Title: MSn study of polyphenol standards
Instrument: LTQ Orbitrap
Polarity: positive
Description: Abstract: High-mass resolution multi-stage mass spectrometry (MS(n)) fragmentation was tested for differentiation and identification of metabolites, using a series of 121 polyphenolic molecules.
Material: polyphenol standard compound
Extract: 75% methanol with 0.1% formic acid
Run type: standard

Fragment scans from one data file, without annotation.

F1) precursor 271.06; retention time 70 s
"Product m/z","Rel. Int. (%)"
"149.022","20"
"201.053","39"
"203.069","15"
"214.061","14"
"215.068","81"
"225.053","15"
"228.040","18"
"229.047","36"
"242.055","100"
"243.063","95"
"253.047","47"
"256.034","13"
"269.042","13"
"271.058","18"

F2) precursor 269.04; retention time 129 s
"Product m/z","Rel. Int. (%)"
"158.026","2"
"171.044","3"
"199.037","4"
"213.052","18"
"214.061","16"
"221.922","2"
"227.032","6"
"240.039","3"
"241.047","68"
"242.055","100"
"248.285","2"
"252.039","3"
"253.047","34"
"269.042","26"

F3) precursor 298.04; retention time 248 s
"Product m/z","Rel. Int. (%)"
"131.912","1"
"198.924","3"
"201.241","1"
"206.861","1"
"214.060","1"
"225.052","8"
"238.985","1"
"241.047","2"
"242.055","6"
"252.027","1"
"253.047","9"
"269.042","21"
"270.050","40"
"281.042","100"

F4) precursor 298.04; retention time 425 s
"Product m/z","Rel. Int. (%)"
"198.931","1"
"213.052","1"
"214.060","1"
"225.052","9"
"241.047","2"
"242.055","6"
"253.047","10"
"269.042","20"
"270.050","42"
"281.042","100"

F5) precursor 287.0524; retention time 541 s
"Product m/z","Rel. Int. (%)"
"175.037","13"
"189.053","6"
"202.061","6"
"204.040","6"
"213.053","20"
"230.055","12"
"231.063","32"
"241.047","9"
"258.050","22"
"259.058","100"
"260.059","8"
"269.042","6"
"273.037","15"
"287.052","43"

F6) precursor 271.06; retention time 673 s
"Product m/z","Rel. Int. (%)"
"149.022","17"
"201.053","30"
"203.068","12"
"214.061","12"
"215.068","68"
"225.052","11"
"228.040","13"
"229.047","27"
"242.055","100"
"243.063","74"
"253.047","44"
"256.034","11"
"269.042","11"
"271.058","14"

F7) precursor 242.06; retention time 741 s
"Product m/z","Rel. Int. (%)"
"83.094","6"
"120.039","8"
"149.022","14"
"197.058","12"
"198.948","7"
"199.035","8"
"200.045","11"
"200.206","9"
"201.052","7"
"213.053","100"
"214.061","87"
"215.068","63"
"225.052","18"
"227.031","29"

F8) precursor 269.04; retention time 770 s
"Product m/z","Rel. Int. (%)"
"77.948","2"
"122.159","2"
"199.036","4"
"200.045","2"
"213.052","15"
"214.060","14"
"227.031","5"
"228.041","3"
"240.040","3"
"241.047","56"
"242.055","100"
"252.040","3"
"253.047","35"
"269.042","23"

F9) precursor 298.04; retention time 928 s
"Product m/z","Rel. Int. (%)"
"86.950","1"
"129.981","1"
"187.018","1"
"189.189","1"
"198.941","1"
"214.062","1"
"225.052","8"
"241.048","2"
"242.055","5"
"253.047","9"
"269.042","20"
"270.050","37"
"281.042","100"

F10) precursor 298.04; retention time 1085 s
"Product m/z","Rel. Int. (%)"
"198.934","2"
"214.060","1"
"225.053","8"
"241.047","2"
"242.055","6"
"253.047","9"
"269.042","21"
"270.050","40"
"281.042","100"

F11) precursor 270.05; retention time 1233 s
"Product m/z","Rel. Int. (%)"
"149.022","3"
"186.029","2"
"201.053","4"
"213.053","3"
"214.061","3"
"215.068","10"
"228.040","2"
"229.047","3"
"241.047","4"
"242.055","100"
"243.054","2"
"243.065","7"
"253.047","10"
"256.034","2"
